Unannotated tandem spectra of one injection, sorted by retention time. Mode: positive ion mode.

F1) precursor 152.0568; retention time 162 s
152.0565[17]
134.9962[4]
120.9808[5]
116.9857[3]
102.9702[18]
84.9596[100]

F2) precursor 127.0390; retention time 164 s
127.0353[64]
113.0189[100]
111.0223[5]
109.0270[7]
100.0741[3]
99.0032[22]
97.0063[4]
95.0075[7]
84.0430[4]
82.0644[5]
81.0694[3]
80.9917[4]
57.0444[2]

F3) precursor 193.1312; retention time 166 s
193.1296[18]
183.0181[12]
178.9792[42]
165.0077[26]
164.9800[25]
160.9655[38]
150.9806[26]
148.9643[19]
147.9654[19]
146.9958[14]
146.9675[18]
135.0439[100]
132.9706[76]
116.9752[43]
105.9580[12]
100.9907[12]
84.9598[27]
58.0653[20]

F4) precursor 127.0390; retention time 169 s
127.0352[62]
125.0381[2]
113.0457[3]
113.0188[100]
111.0232[4]
109.0277[8]
99.0034[25]
97.0065[5]
95.0076[7]
82.0647[3]
81.0691[4]
81.0324[2]
80.9924[4]
67.0538[2]
57.0447[3]

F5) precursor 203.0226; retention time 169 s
190.0079[2]
189.0043[100]
185.0071[6]
184.9744[2]
174.9864[8]
173.0054[3]
171.0645[4]
170.9950[31]
158.9915[4]
152.9863[4]
144.9974[4]
103.0951[3]
102.0911[4]
86.0964[5]
84.9601[3]
56.9651[3]

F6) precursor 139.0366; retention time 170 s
111.0234[12]
96.0775[9]
88.9519[22]
84.9596[100]
74.0964[51]

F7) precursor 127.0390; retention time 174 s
127.0353[58]
113.0188[100]
111.0224[4]
109.0264[5]
99.0034[20]
97.0064[4]
95.0072[4]
82.0641[4]
81.0688[4]
81.0329[2]
80.9923[3]

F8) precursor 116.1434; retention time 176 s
116.1434[13]
102.9702[17]
88.0758[2]
84.9597[100]
74.0965[3]
71.9520[4]

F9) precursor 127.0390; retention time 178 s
127.0352[61]
113.0187[100]
111.0219[4]
110.0230[3]
109.0277[6]
99.0033[25]
97.0066[6]
95.0076[6]
82.0645[4]
81.0691[4]
80.9923[3]
57.0446[2]

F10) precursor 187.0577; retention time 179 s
187.0566[45]
173.9934[8]
172.9920[100]
172.9563[4]
159.9844[20]
159.0136[4]
154.9828[15]
146.9764[7]
144.9977[32]
144.9612[11]
144.0137[4]
131.9531[14]
130.9816[14]
116.9660[37]
108.9591[3]
98.9555[8]
88.0212[3]
80.9450[25]

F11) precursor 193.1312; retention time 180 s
193.1300[25]
178.9731[70]
165.9762[18]
165.0081[30]
164.9803[39]
160.9653[60]
150.9813[31]
148.9643[28]
147.9650[28]
146.9684[27]
135.0441[100]
134.9851[16]
132.9714[98]
116.9761[47]
105.9582[24]
90.9479[20]
84.9597[30]
72.9367[18]

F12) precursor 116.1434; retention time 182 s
116.1433[15]
102.9701[17]
88.0756[3]
84.9596[100]
74.0962[4]
71.9518[4]
70.0652[2]

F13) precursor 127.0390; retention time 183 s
113.0188[100]
111.0218[5]
109.0267[4]
99.0031[19]
97.0068[3]
95.0074[5]
82.0648[3]
80.9919[3]
57.0444[2]

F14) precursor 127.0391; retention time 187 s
113.0188[100]
111.0221[5]
109.0268[5]
99.0032[21]
97.0065[3]
95.0075[5]
82.0643[3]
81.0693[3]
80.9928[2]
57.0448[2]

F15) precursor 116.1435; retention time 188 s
116.1432[14]
102.9701[16]
88.0755[3]
84.9596[100]
74.0965[4]
71.9519[3]
70.0653[2]
56.9652[2]

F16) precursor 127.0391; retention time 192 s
113.0188[100]
111.0222[4]
109.0275[3]
99.0032[19]
97.0069[3]
95.0081[6]
82.0645[2]
81.0694[3]
80.9921[2]
57.0443[2]

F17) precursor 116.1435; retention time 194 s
116.1432[12]
102.9701[18]
88.0753[2]
84.9596[100]
74.0963[3]
71.9516[3]
70.0654[2]

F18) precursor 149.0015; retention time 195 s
121.0568[6]
121.0276[7]
111.0229[8]
106.9924[11]
105.9343[7]
84.9596[100]

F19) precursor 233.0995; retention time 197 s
233.1015[100]
219.0213[22]
218.9456[32]
215.0224[9]
205.0049[12]
204.9333[10]
201.9352[7]
201.0065[8]
200.9463[8]
192.9656[11]
186.9949[6]
184.9125[7]
176.9375[10]
173.0118[6]
172.9504[11]
158.9289[13]
154.9419[6]
84.9597[20]

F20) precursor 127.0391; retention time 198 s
113.0188[100]
111.0231[6]
109.0275[4]
99.0031[19]
97.0067[4]
95.0085[6]
82.0651[3]
81.0692[2]
80.9921[3]
57.0446[2]

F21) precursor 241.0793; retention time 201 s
241.0781[100]
229.9158[10]
227.9374[26]
226.9170[2]
222.9746[2]
219.9329[10]
214.9276[3]
213.9221[5]
211.9066[2]
209.9256[3]
208.9566[3]
203.9377[6]
201.9224[30]
196.9183[6]
183.9485[3]
183.9117[55]
84.9590[2]
55.9343[3]

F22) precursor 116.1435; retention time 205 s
116.1432[10]
102.9701[17]
88.0758[3]
84.9596[100]
74.0964[3]
71.9518[4]

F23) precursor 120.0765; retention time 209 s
105.0339[100]
104.0705[33]
99.0032[31]
95.0492[40]
85.9628[70]
79.0540[66]
72.9371[58]

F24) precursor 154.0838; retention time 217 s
141.0129[54]
140.9398[12]
123.0027[8]
122.9294[5]
122.0573[10]
113.0187[100]
108.9583[8]
104.9627[7]
103.9735[6]
102.9702[7]
99.0032[11]
90.9477[15]
90.9032[11]
86.9541[9]
85.9630[29]
84.9596[37]
72.9371[6]
71.9519[7]

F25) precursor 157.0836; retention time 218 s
157.0815[94]
144.0010[13]
143.0011[18]
142.9374[14]
129.9853[13]
128.9863[22]
124.9742[8]
124.9249[6]
115.9700[9]
114.9710[13]
112.9662[15]
106.9633[20]
102.9685[7]
97.0630[7]
92.9499[16]
92.9007[11]
88.9525[100]
84.9595[19]

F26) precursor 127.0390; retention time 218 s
127.0350[52]
125.0381[2]
113.0189[100]
111.0229[6]
109.0276[4]
99.0033[22]
97.0067[5]
95.0084[6]
82.0644[2]
81.0692[3]

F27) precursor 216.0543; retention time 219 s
216.0516[2]
203.0164[7]
202.9641[2]
202.0382[100]
185.0061[2]
184.0278[39]
174.0432[3]
157.0254[3]
156.0330[4]
116.1063[3]
102.9697[6]
84.9595[61]

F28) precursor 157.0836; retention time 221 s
155.0026[5]
144.0015[9]
143.0010[14]
142.9373[12]
129.9854[12]
128.9867[23]
124.9731[6]
120.9801[6]
115.9701[6]
114.9707[14]
112.9654[13]
106.9630[21]
102.9698[7]
97.0645[5]
92.9497[17]
92.9000[8]
88.9525[100]
84.9597[19]

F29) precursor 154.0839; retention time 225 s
154.0850[6]
141.0130[51]
140.9402[11]
123.0026[7]
122.9287[5]
113.0188[100]
108.9585[7]
106.9431[6]
104.9628[7]
102.9703[6]
99.0031[10]
90.9476[12]
90.9032[10]
86.9541[8]
85.9630[27]
84.9596[36]
72.9370[5]
71.9519[7]

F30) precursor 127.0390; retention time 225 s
127.0350[52]
113.0188[100]
111.0224[5]
109.0270[3]
99.0032[20]
97.0067[3]
95.0085[7]
82.0644[2]
81.0693[2]
80.9919[4]

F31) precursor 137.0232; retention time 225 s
128.9355[2]
125.0409[3]
120.9807[7]
114.0890[11]
111.0235[13]
106.9628[6]
102.9701[25]
97.0638[3]
96.0784[3]
88.9526[36]
84.9596[100]
74.0965[57]
55.0538[2]

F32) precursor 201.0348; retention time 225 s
190.9608[7]
187.0192[100]
186.9655[19]
182.9025[11]
176.9819[6]
172.9500[15]
159.0131[82]
154.9656[23]
154.9399[7]
144.9973[42]
144.0137[35]
132.9031[11]
130.9824[8]
116.9665[8]
114.0552[10]
108.9591[24]
106.9437[16]
84.9600[8]

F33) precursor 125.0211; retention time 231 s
111.0232[100]
108.0436[4]
106.9631[7]
97.0767[4]
97.0645[6]
97.0278[3]
97.0077[16]
93.0128[13]
92.9496[3]
88.9526[25]
81.0698[3]
79.0537[4]
78.9969[4]

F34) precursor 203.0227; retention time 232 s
193.0011[5]
189.0029[100]
185.0061[11]
175.9623[3]
174.9881[14]
173.0030[4]
170.9907[16]
161.0103[4]
158.9889[3]
156.9792[6]
146.9953[3]
144.9966[5]
132.1006[3]
128.9860[3]
86.0961[4]
84.9593[4]
70.9802[3]
56.9648[5]

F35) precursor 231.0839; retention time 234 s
231.0839[100]
219.9344[5]
217.9548[14]
217.0302[6]
216.9188[3]
213.9596[4]
203.9376[3]
203.0198[7]
201.9217[12]
199.9453[7]
198.9869[17]
189.0018[3]
188.9261[6]
185.0084[4]
184.9703[5]
183.9120[23]
170.9155[3]
84.9596[8]

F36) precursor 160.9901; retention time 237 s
159.0137[100]
147.0233[17]
146.9934[96]
146.9729[25]
132.9812[23]
132.9564[36]
130.9820[15]
129.0301[19]
118.9650[14]
116.9653[29]
115.0142[25]
114.9480[28]
98.9592[15]
96.9374[33]
92.9494[16]
88.0215[12]
84.9594[13]
80.9446[11]

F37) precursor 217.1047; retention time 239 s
217.1044[100]
203.0171[38]
202.9634[7]
199.0230[4]
198.9891[2]
189.0019[9]
188.9234[2]
186.9694[3]
185.0084[17]
183.9121[3]
173.0067[5]
167.0032[2]
159.0332[2]
154.9946[2]
144.9966[2]
129.0693[2]
84.9595[6]
80.9473[2]

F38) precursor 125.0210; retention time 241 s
111.0231[100]
109.0258[3]
108.0441[4]
106.9639[4]
97.0648[7]
97.0282[4]
97.0074[18]
93.0129[13]
92.9494[3]
88.9524[22]
79.0536[4]
78.9973[3]
69.0336[2]
56.9649[3]

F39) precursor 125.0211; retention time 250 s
111.0233[100]
106.9632[3]
97.0768[3]
97.0642[4]
97.0076[16]
93.0128[11]
92.9501[3]
92.9016[3]
88.9527[21]
84.0812[4]
79.0543[4]
78.9967[4]

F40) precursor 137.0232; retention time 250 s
133.9412[3]
130.8551[3]
125.0402[4]
120.9801[6]
114.0887[13]
112.9656[4]
111.0388[2]
111.0231[15]
106.9632[9]
102.9701[23]
97.0648[3]
97.0077[3]
96.0786[4]
88.9526[46]
84.9596[100]
74.0964[75]
69.0458[3]

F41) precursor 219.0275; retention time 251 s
206.9798[5]
205.0110[100]
204.9754[3]
203.1436[5]
191.9805[3]
191.0599[6]
190.9936[17]
190.9561[4]
189.0165[4]
187.0297[6]
186.9955[12]
175.0021[18]
172.9839[3]
172.9483[9]
156.9902[5]
154.9401[4]
132.1022[3]
84.9595[7]

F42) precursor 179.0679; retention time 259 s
179.0646[100]
160.9630[11]
159.0138[18]
150.9705[28]
147.9651[15]
147.0227[10]
136.9527[34]
132.9586[29]
122.9734[21]
119.0188[23]
118.9426[32]
116.9746[13]
104.9635[47]
103.9393[14]
90.9476[42]
84.9597[31]
74.9527[15]
72.9371[16]

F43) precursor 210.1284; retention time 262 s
210.1286[3]
194.1048[2]
193.1013[48]
192.0954[100]
191.0893[27]
174.0848[2]
173.0788[2]
164.1236[5]
163.1169[5]
151.0910[27]
150.0849[56]
149.1109[4]
149.0785[14]
148.1057[9]
147.0990[3]
137.1120[2]
136.1057[3]
122.0900[4]

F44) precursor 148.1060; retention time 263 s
148.1057[100]
125.0024[1]
121.0825[12]
121.0284[1]
120.0908[1]
111.0229[2]
106.9917[1]
102.9699[3]
88.0754[1]
84.9596[22]

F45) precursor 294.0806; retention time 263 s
294.0795[7]
284.0959[35]
283.0899[13]
267.0894[5]
266.0855[100]
265.0793[40]
248.0768[9]
247.0684[4]
222.0956[3]
221.0917[3]
220.0811[6]
219.0742[5]
197.0641[5]
196.0583[6]
179.0537[6]
178.0476[7]
84.9595[6]
56.9650[6]

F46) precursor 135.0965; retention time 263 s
135.0967[100]
120.0760[3]
102.9700[4]
84.9596[91]

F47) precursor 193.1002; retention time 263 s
176.0937[2]
175.0879[5]
153.0970[2]
152.0940[100]
151.0909[29]
150.1154[19]
150.0852[9]
149.1101[4]
148.1040[5]
147.0947[2]
124.0997[13]
123.0957[6]
122.0891[3]
84.9596[6]

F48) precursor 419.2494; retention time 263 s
211.1319[3]
210.1282[75]
193.1015[49]
192.1242[2]
192.0954[100]
191.0891[25]
164.1243[3]
163.1171[2]
151.0911[10]
150.0850[21]
149.0784[4]
148.1057[4]

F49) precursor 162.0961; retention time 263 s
150.9685[23]
146.0899[10]
145.0838[12]
137.1117[83]
136.1056[60]
134.0898[12]
132.9581[37]
122.9736[11]
118.9425[20]
105.9347[25]
104.9632[100]
102.9478[9]
90.9476[21]
88.9683[61]
86.9529[14]
74.9527[24]
72.9371[24]
56.9424[14]

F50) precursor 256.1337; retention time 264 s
242.9289[35]
225.1159[7]
224.1070[8]
216.9130[6]
214.9317[7]
209.1188[7]
208.1124[25]
196.9202[6]
180.1167[9]
162.1081[14]
153.0941[6]
152.0972[6]
151.0913[48]
150.0850[100]
135.0974[12]
125.1001[6]
124.0905[12]
84.9597[9]

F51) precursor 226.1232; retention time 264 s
226.1231[59]
209.0962[3]
208.0916[2]
181.1244[4]
180.1177[100]
179.1115[51]
163.0904[13]
162.1066[3]
162.0838[28]
161.1036[6]
161.0727[3]
151.0887[2]
137.0753[2]
136.0696[7]
135.0963[6]
135.0631[2]
134.0901[13]

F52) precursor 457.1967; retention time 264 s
457.1900[28]
455.1818[16]
439.1616[14]
438.1574[13]
412.1761[8]
411.1679[10]
321.0902[9]
285.1020[10]
284.0957[30]
283.0904[19]
267.0910[36]
266.0854[100]
265.0793[64]
248.0749[13]
247.0678[11]
220.0806[8]
178.0476[9]
56.9650[7]

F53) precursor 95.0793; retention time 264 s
95.0786[100]
68.0570[5]
68.0493[4]
67.0545[11]
55.0544[3]

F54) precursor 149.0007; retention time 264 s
122.0895[65]
121.0838[100]
84.9596[76]

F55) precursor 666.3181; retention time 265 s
458.1971[17]
457.1954[100]
456.1894[92]
455.1851[26]
439.1623[14]
438.1566[12]
412.1758[8]
411.1659[12]
284.0975[19]
283.0902[14]
267.0914[30]
266.0851[84]
265.0790[53]
248.0736[14]
247.0690[11]
210.1273[24]
193.1011[10]
192.0956[23]

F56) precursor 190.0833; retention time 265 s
190.0827[5]
173.0787[4]
172.0722[3]
149.0786[100]
148.0724[11]
147.0995[18]
146.0924[4]
121.0838[14]

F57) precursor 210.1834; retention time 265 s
193.1013[47]
192.0952[100]
191.0888[26]
174.0846[2]
173.0781[3]
164.1236[5]
163.1176[4]
151.0910[25]
150.0849[53]
149.1111[4]
149.0787[13]
148.1054[9]
147.0984[3]
137.1117[3]
136.1052[3]
122.0893[5]

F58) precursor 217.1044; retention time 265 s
217.1042[100]
204.0225[1]
203.0212[26]
202.9642[2]
199.0232[1]
198.9855[1]
189.0013[2]
186.9686[1]
185.0113[11]
183.9122[1]
173.0051[1]
170.9902[1]
167.0017[1]
159.0322[2]
144.9969[1]
141.0224[3]
84.9595[1]
56.9648[1]

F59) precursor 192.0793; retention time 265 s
174.0851[3]
173.0785[3]
151.0907[11]
150.0849[100]
149.1116[2]
148.1055[18]
147.0978[2]
122.0899[15]

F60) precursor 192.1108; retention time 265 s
174.0843[4]
173.0785[3]
151.0907[17]
150.0849[100]
149.1115[3]
148.1056[19]
147.0974[2]
123.0961[2]
122.0899[15]

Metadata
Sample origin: Mus musculus
Instrument: Q Exactive HF
Run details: material: pancreatic islets
Data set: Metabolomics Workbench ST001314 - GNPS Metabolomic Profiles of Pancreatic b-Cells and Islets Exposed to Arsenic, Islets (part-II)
